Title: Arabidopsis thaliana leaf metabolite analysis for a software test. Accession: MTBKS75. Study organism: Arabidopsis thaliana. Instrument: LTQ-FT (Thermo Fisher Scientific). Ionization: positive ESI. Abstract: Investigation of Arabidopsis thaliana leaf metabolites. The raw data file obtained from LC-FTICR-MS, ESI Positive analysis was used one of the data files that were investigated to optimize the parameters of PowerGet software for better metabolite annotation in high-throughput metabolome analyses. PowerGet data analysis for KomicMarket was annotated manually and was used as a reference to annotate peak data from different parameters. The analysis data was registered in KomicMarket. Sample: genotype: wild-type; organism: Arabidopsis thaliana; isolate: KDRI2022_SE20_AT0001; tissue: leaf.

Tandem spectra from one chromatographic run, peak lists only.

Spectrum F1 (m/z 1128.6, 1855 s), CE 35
strong (>30%): 819.4 966.3
medium (5-30%): 787.3 891.4 916.4 948.3 981.4
weak (<5%): 769.4 801.4 837.3 999.2 1053.4

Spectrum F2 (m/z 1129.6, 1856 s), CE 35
strong (>30%): 819.4 820.4 966.3 967.3
medium (5-30%): 892.4 917.4 949.4 981.4 982.4
weak (<5%): 787.3 788.3 838.3 891.4 948.3

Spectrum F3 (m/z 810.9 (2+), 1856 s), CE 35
strong (>30%): 679.8 680.5 736.3 736.9 788.1
medium (5-30%): 666.0 722.5 727.7 793.0 994.4 1065.5 1164.5 1165.6 1221.5

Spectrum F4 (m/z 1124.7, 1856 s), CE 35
strong (>30%): 1065.6 1066.6
medium (5-30%): 994.6 995.7 1105.7 1106.6
weak (<5%): 863.5 864.5 898.5 1037.6 1038.6 1095.7 1096.7

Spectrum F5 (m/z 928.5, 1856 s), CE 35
strong (>30%): 748.3 910.3
medium (5-30%): 695.3 696.4 730.3 766.3 909.5
weak (<5%): 617.2 635.3 636.3 712.3 765.2 892.3

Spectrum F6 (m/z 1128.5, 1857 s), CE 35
strong (>30%): 819.3 966.3
medium (5-30%): 787.4 891.4 916.4 948.4 981.3
weak (<5%): 801.4 837.2 999.4 1053.3 1069.6

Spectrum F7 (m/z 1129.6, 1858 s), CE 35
strong (>30%): 819.4 820.4 966.3 967.3
medium (5-30%): 892.5 917.4 949.4 981.3 982.4
weak (<5%): 787.4 788.4 891.5 916.3 948.6

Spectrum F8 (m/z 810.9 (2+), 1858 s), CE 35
strong (>30%): 736.6
medium (5-30%): 666.1 679.8 680.5 722.3 723.1 737.5 787.8 788.5 1065.5 1164.5 1165.6 1221.6 1222.5

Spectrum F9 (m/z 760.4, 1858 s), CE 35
strong (>30%): 520.9 547.3 563.2 675.2 715.9
medium (5-30%): 321.4 325.2 505.2 535.2 545.3 581.1 703.7 717.3 742.1

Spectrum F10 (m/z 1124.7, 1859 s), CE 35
strong (>30%): 1065.6 1066.6
medium (5-30%): 995.6 1105.7 1106.7
weak (<5%): 994.6 1038.6 1096.7

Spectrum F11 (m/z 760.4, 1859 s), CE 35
strong (>30%): 581.1 675.2
medium (5-30%): 242.0 417.4 553.6 563.3 606.1 676.1 692.2 713.7 717.4 740.9 741.9 742.7

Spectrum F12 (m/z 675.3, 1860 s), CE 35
strong (>30%): 660.2
medium (5-30%): 555.2 643.2 644.2 645.3 657.2 661.2
weak (<5%): 556.2 557.1 573.1 617.3 646.2 658.3

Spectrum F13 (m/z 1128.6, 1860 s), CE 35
strong (>30%): 819.3 966.3
medium (5-30%): 787.3 891.4 916.2 948.3 981.2
weak (<5%): 769.3 837.4 999.3 1053.4 1069.7

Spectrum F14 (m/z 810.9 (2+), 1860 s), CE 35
strong (>30%): 680.0 722.6 736.3 737.0 788.1 1164.5
medium (5-30%): 666.0 680.9 727.6 793.2 1065.5 1165.5 1221.5 1222.6

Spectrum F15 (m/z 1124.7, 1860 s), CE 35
strong (>30%): 1065.5 1066.6
medium (5-30%): 995.6 1105.7 1106.6
weak (<5%): 994.5 1038.6 1096.7

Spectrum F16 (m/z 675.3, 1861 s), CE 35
strong (>30%): 660.2
medium (5-30%): 555.1 643.2 644.2 645.3 657.2 661.3
weak (<5%): 573.3 617.2 658.3

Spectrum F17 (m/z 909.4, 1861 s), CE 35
strong (>30%): 617.3 695.3
medium (5-30%): 455.3 533.2 675.0 747.4 881.6
weak (<5%): 347.1 405.3 589.2 601.2 668.2 711.1 746.4

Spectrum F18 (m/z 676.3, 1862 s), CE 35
strong (>30%): 660.1 661.2
medium (5-30%): 556.2 643.2 644.2 645.2 646.2 657.3 658.2 662.1
weak (<5%): 555.1 574.1 617.2 618.3

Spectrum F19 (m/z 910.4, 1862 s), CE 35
strong (>30%): 617.2 695.3 696.3 748.4
medium (5-30%): 455.3 533.4 618.2 730.5 747.4 881.8
weak (<5%): 675.2 676.2 712.5 892.5

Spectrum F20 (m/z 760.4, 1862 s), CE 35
strong (>30%): 675.3
weak (<5%): 355.5 580.2 581.4 598.1 676.2 679.1 714.3 725.1 728.1 729.6

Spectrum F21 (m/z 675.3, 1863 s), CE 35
strong (>30%): 660.2
medium (5-30%): 555.2 643.2 644.3 645.3 657.2 661.3
weak (<5%): 556.2 573.1 617.3 646.2 658.4

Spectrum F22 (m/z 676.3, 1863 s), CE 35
strong (>30%): 660.1 661.1
medium (5-30%): 644.2 645.3 646.3 658.3 662.2
weak (<5%): 556.2 557.2 574.1 617.3 618.2 643.2 657.3

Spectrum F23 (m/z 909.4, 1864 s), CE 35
strong (>30%): 617.2 695.3
medium (5-30%): 455.2 533.2 675.3 746.2 747.3 881.4
weak (<5%): 405.2 589.2 601.2 618.2 711.3 891.5

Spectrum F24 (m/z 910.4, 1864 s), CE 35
strong (>30%): 617.2 618.2 695.3 696.3 748.3
medium (5-30%): 455.3 533.2 675.4 676.4 712.4 730.3 747.5 881.4 882.4

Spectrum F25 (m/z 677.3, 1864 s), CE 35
strong (>30%): 661.2 662.2
medium (5-30%): 556.3 644.2 645.2 646.2 647.2 658.2 659.3 663.2
weak (<5%): 557.2 574.3 618.2 619.2

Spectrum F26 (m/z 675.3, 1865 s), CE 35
strong (>30%): 660.2
medium (5-30%): 555.2 643.2 644.2 645.2 657.2 661.1
weak (<5%): 556.2 573.2 617.4 646.2 658.2

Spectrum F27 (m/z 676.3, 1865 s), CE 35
strong (>30%): 660.3 661.2
medium (5-30%): 643.2 644.2 645.3 646.3 657.2 658.2 659.6 662.2
weak (<5%): 555.2 556.2 617.2 618.3

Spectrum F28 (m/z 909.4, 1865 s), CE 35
strong (>30%): 617.2 695.4 747.3
medium (5-30%): 455.3 533.3 675.4 746.2 881.5
weak (<5%): 405.2 589.3 595.3 696.4 890.5 891.4

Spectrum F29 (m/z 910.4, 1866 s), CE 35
strong (>30%): 617.2 618.2 695.3 696.3 748.3
medium (5-30%): 455.1 456.2 533.3 534.2 675.2 730.3 747.4 892.4
weak (<5%): 881.3

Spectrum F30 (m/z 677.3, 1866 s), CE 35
strong (>30%): 661.4 662.3
medium (5-30%): 644.3 645.3 646.3 647.3 659.3 663.3
weak (<5%): 556.3 557.2 575.1 619.1 658.3 660.6

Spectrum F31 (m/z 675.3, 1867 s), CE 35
strong (>30%): 660.2
medium (5-30%): 555.2 643.2 644.2 645.3 657.2 661.2
weak (<5%): 573.2 616.3 617.2 658.3

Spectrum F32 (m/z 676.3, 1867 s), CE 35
strong (>30%): 660.2 661.2
medium (5-30%): 643.2 644.2 645.2 646.2 657.3 658.3 662.3
weak (<5%): 555.1 556.2 557.1 617.2 618.2

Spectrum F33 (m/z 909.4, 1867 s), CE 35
strong (>30%): 617.3 695.2
medium (5-30%): 455.1 533.4 675.2 746.1 747.3
weak (<5%): 405.2 589.1 696.2 881.5

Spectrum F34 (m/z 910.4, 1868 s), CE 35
strong (>30%): 617.2 675.2 695.2 696.3 747.4 748.3
medium (5-30%): 455.1 533.3 618.2 730.3 881.5
weak (<5%): 405.2 534.4 891.1

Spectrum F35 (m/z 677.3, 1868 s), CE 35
strong (>30%): 646.2 661.1 662.2
medium (5-30%): 557.2 644.4 645.3 647.2 658.2 659.2 663.2
weak (<5%): 558.2 575.2 618.2 619.2

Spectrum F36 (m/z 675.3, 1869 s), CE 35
strong (>30%): 644.2 657.2 660.2
medium (5-30%): 643.2 645.2 658.2 661.2
weak (<5%): 445.1 555.2 557.3 573.1 616.1 617.3 646.3

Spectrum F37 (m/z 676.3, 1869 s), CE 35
strong (>30%): 644.2 645.2 658.2 660.2 661.2
medium (5-30%): 617.2 643.2 646.2 657.2 659.4 662.2
weak (<5%): 556.2 558.2 574.1

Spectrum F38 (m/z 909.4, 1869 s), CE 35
strong (>30%): 617.3 695.3
medium (5-30%): 455.2 533.3 675.2 746.3 747.4 881.4
weak (<5%): 405.1 668.3 696.3 891.5

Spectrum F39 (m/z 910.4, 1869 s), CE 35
strong (>30%): 617.1 618.2 675.2 695.3 696.4 748.3
medium (5-30%): 455.3 533.3 747.3
weak (<5%): 456.1 730.4 839.4 881.5 892.5

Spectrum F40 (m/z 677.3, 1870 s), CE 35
strong (>30%): 644.2 645.2 646.2 658.2 659.2 661.2 662.2
medium (5-30%): 557.2 558.3 617.2 618.2 647.2 660.3 663.2

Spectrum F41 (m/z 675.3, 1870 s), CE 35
strong (>30%): 643.2 644.2 645.2 657.2 660.2
medium (5-30%): 557.2 616.2 658.2 661.3
weak (<5%): 555.2 556.3 617.3 646.2

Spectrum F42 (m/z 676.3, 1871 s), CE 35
strong (>30%): 644.3 645.3 646.2 657.2 658.2 661.2
medium (5-30%): 558.2 617.2 643.3 659.4 660.4 662.3
weak (<5%): 556.2 557.1

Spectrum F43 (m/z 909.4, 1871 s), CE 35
strong (>30%): 617.2 695.3 747.3
medium (5-30%): 455.1 533.3 675.4 746.3
weak (<5%): 346.9 589.3 643.2 668.4 696.3 728.4 881.4

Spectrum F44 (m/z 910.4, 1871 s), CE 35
strong (>30%): 617.2 675.2 695.3 696.4 747.3 748.3
medium (5-30%): 455.2 533.2 618.3 676.3 730.4
weak (<5%): 589.2 881.4 892.5

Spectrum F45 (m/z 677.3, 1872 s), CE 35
strong (>30%): 644.2 645.2 646.2 658.2 659.3
medium (5-30%): 617.2 618.2 647.2 660.5 661.3 662.2
weak (<5%): 557.3 558.3 663.3

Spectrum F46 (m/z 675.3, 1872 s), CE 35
strong (>30%): 643.2 644.2 645.2 657.3
medium (5-30%): 616.1 658.4 660.2 661.2
weak (<5%): 497.2 557.1 617.2 630.1 646.4

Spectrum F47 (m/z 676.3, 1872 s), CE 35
strong (>30%): 644.3 645.2 646.2 657.3 658.3
medium (5-30%): 617.2 643.2 659.3 660.2 661.2
weak (<5%): 557.2 558.2 616.2 662.1

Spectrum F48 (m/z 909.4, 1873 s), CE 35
strong (>30%): 617.2 695.3 746.3 747.4
medium (5-30%): 455.2 533.2 675.2 881.4
weak (<5%): 405.1 668.3 669.3 728.3 729.3 891.3

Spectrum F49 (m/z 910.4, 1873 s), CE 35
strong (>30%): 617.2 618.3 675.2 695.3 696.2 747.4 748.4
medium (5-30%): 455.2 533.2 676.3 730.4 746.7 881.5 891.6

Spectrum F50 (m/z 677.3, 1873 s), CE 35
strong (>30%): 645.3 646.3 658.3 659.2
medium (5-30%): 617.3 618.2 644.2 647.3 661.2 662.2
weak (<5%): 557.3 558.2 559.2 660.3

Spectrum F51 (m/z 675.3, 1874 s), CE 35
strong (>30%): 643.2 644.2 645.3 657.2
medium (5-30%): 616.2 658.3 660.2
weak (<5%): 497.2 557.2 617.3 630.2 646.3 661.3

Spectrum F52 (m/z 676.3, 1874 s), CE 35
strong (>30%): 644.2 645.2 646.2 657.2 658.2
medium (5-30%): 617.2 643.2 659.3 660.3 661.2
weak (<5%): 498.2 557.2 558.2 616.2

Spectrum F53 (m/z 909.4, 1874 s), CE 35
strong (>30%): 617.2 695.3 746.3 747.4
medium (5-30%): 455.3 533.1 675.3 881.4
weak (<5%): 405.3 589.3 696.3 711.5 728.3 891.5

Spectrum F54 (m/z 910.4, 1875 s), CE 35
strong (>30%): 617.2 675.2 695.3 696.5 747.3 748.4
medium (5-30%): 455.3 533.2 618.2 676.3 881.6
weak (<5%): 729.5 746.2 882.4

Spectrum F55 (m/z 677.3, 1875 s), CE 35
strong (>30%): 645.3 646.2 647.2 658.2 659.2
medium (5-30%): 618.2 644.3 660.2 662.1
weak (<5%): 557.0 558.2 559.2 617.2 661.1

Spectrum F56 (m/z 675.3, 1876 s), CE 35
strong (>30%): 643.2 644.2 645.2 657.2
medium (5-30%): 616.2 658.3 660.2
weak (<5%): 497.3 557.2 646.1 661.2

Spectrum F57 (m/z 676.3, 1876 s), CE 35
strong (>30%): 644.3 645.2 646.2 657.2 658.3
medium (5-30%): 617.2 643.4 659.2 661.2
weak (<5%): 557.3 558.2 616.3 647.2 660.3

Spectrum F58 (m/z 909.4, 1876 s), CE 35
strong (>30%): 617.2 695.3 746.3 747.3
medium (5-30%): 455.2 533.3 675.1 881.5
weak (<5%): 347.1 589.1 728.5

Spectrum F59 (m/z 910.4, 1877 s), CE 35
strong (>30%): 617.2 618.2 695.3 696.3 747.3 748.4
medium (5-30%): 455.1 456.1 533.4 675.2 730.1 882.5
weak (<5%): 589.4 892.3

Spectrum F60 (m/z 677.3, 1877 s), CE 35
strong (>30%): 644.2 645.2 646.2 658.2 659.3
medium (5-30%): 617.2 618.2 647.2 661.3 662.2
weak (<5%): 558.2 559.2 660.4

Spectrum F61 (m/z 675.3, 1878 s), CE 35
strong (>30%): 643.2 644.2 645.3 657.2
medium (5-30%): 616.2 658.3 660.2
weak (<5%): 497.1 557.2 630.3 646.3 661.2

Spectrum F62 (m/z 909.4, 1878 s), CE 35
strong (>30%): 617.2 695.3 746.3 747.3
medium (5-30%): 455.2 533.3 675.3 881.3
weak (<5%): 589.3 601.1 644.2 668.4 728.5 851.0

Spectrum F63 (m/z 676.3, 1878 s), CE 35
strong (>30%): 644.3 645.3 646.2 657.3 658.2
medium (5-30%): 616.3 617.2 643.3 659.2 660.2 661.2
weak (<5%): 557.1 558.1 662.2

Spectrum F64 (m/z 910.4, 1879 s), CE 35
strong (>30%): 617.2 618.2 695.4 696.2 748.4
medium (5-30%): 455.1 456.2 534.1 697.4 712.3 747.4 825.4 882.5 892.3

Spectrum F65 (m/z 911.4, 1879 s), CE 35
strong (>30%): 618.3 619.3 696.3 697.3 749.0 749.7
medium (5-30%): 535.3 617.4 695.4 713.0 713.7 814.4 852.4 893.4

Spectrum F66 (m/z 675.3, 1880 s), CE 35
strong (>30%): 643.2 644.2 645.3 657.2 660.2
medium (5-30%): 616.2 658.2 661.3
weak (<5%): 497.2 556.4 557.2 573.2 625.2 646.3

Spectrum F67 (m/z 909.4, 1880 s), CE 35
strong (>30%): 617.2 695.3 747.4
medium (5-30%): 455.2 533.4 668.3 675.3 746.3 881.5
weak (<5%): 405.2 618.3 667.5 711.3 890.5

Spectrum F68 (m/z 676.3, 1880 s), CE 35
strong (>30%): 643.2 644.3 645.2 646.2 657.2 658.2 660.2 661.2
medium (5-30%): 616.2 617.2 659.3 662.3
weak (<5%): 557.2 558.2

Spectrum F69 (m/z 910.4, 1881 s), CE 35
strong (>30%): 617.2 618.2 695.4 696.3 748.4
medium (5-30%): 455.2 456.2 533.4 534.3 712.4 730.3 747.3 878.1 882.7

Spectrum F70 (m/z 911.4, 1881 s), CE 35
strong (>30%): 617.2 618.2 619.2 695.4 696.4 697.4 749.4
medium (5-30%): 583.1 713.5 739.1 748.3 795.2 865.5 893.5

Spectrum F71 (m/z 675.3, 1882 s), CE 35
strong (>30%): 643.2 644.2 645.2 657.3 660.2
medium (5-30%): 557.1 616.1 625.2 658.3 661.3
weak (<5%): 497.2 555.2 573.2 646.3

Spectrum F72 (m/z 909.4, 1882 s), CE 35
strong (>30%): 617.3 695.3 747.4
medium (5-30%): 455.2 533.4 668.3 746.4 881.5
weak (<5%): 405.1 589.4 644.3 667.3 675.3 696.5

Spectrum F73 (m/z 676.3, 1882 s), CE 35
strong (>30%): 644.2 645.3 658.2 660.2 661.2
medium (5-30%): 558.2 617.3 626.2 643.2 646.2 657.3 659.3 662.2
weak (<5%): 556.3

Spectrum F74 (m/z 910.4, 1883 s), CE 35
strong (>30%): 617.2 618.2 695.3 696.3 748.3
medium (5-30%): 455.3 456.2 534.2 747.6 882.5 892.5
weak (<5%): 712.2 730.2 850.7

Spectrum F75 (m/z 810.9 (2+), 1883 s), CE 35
strong (>30%): 680.0 736.5
medium (5-30%): 665.8 666.5 722.6 737.4 788.1 793.4 1065.5 1164.5 1165.5 1221.5
weak (<5%): 680.9 994.5

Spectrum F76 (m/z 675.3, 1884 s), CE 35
strong (>30%): 643.2 644.2 645.2 657.2 660.2
medium (5-30%): 557.2 616.3 625.2 658.3 661.2
weak (<5%): 555.2 573.2 617.2 646.2

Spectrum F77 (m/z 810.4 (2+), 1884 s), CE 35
strong (>30%): 680.0 736.3 737.0 1164.5
medium (5-30%): 666.0 722.4 723.0 727.6 787.8 788.5 793.5 1065.4 1165.6 1221.6

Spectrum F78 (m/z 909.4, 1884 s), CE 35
strong (>30%): 617.2 695.4
medium (5-30%): 455.3 533.2 746.4 747.4 881.4
weak (<5%): 405.1 589.2 618.2 644.4 668.6 696.5 891.4

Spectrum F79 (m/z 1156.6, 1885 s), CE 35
strong (>30%): 847.4 994.3
medium (5-30%): 815.3 865.4 919.4 944.3 976.4 1009.3
weak (<5%): 797.4 829.4 1027.4 1081.4 1106.3

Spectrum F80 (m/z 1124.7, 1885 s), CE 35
strong (>30%): 1065.6 1066.6
medium (5-30%): 995.6 1105.6 1106.6
weak (<5%): 864.5 962.4 994.6 1038.6 1095.6 1096.6

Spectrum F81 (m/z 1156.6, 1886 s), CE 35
strong (>30%): 847.4 994.3
medium (5-30%): 815.4 865.3 919.4 944.4 976.4 1009.4
weak (<5%): 797.3 829.4 863.4 958.5 1027.3 1081.7

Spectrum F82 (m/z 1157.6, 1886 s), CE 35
strong (>30%): 847.4 848.4 994.4 995.3
medium (5-30%): 815.4 816.4 866.3 920.5 944.4 945.3 976.4 977.4 1009.3 1010.4

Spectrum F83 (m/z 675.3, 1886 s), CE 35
strong (>30%): 643.2 644.2 645.2 657.2 660.2
medium (5-30%): 557.3 573.0 616.3 625.2 646.3 658.2 661.1
weak (<5%): 457.2 555.2

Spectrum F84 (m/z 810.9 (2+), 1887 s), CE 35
strong (>30%): 679.8 736.5
medium (5-30%): 665.7 666.4 680.4 722.6 727.6 737.4 788.0 1065.4 1164.5 1165.5 1221.5
weak (<5%): 793.0

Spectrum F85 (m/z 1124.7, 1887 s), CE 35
strong (>30%): 1066.6
medium (5-30%): 995.5 1065.7 1106.6
weak (<5%): 864.5 899.5 962.2 1038.7 1096.7 1105.5

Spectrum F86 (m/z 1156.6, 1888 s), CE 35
strong (>30%): 847.4 994.3
medium (5-30%): 815.4 865.4 919.5 944.3 976.3 1009.4
weak (<5%): 797.4 829.4 958.4 1027.4 1081.5

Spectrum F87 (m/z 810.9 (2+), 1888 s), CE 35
strong (>30%): 680.0 736.3 736.9 1164.6
medium (5-30%): 666.0 722.6 727.6 787.8 788.5 793.4 1065.5 1066.5 1165.6 1221.5

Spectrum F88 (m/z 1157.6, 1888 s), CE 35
strong (>30%): 847.4 848.4 994.4 995.3
medium (5-30%): 815.4 816.4 920.4 944.3 945.4 976.4 977.3 1009.3 1010.3
weak (<5%): 919.5

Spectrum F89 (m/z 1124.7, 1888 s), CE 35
strong (>30%): 1065.6 1066.6
medium (5-30%): 995.6 1105.7 1106.6
weak (<5%): 864.5 962.5 994.5 1038.7 1096.7

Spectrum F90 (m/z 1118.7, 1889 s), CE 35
strong (>30%): 811.5 989.3
medium (5-30%): 559.4 576.4 589.2 743.4 793.3 794.1 876.5 926.5 954.2 956.3 957.0 1072.7

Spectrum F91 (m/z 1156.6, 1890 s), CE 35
strong (>30%): 847.4 994.3
medium (5-30%): 815.4 919.6 944.4 976.3 1009.3
weak (<5%): 744.3 797.3 829.4 865.3 958.5 1027.3 1081.5
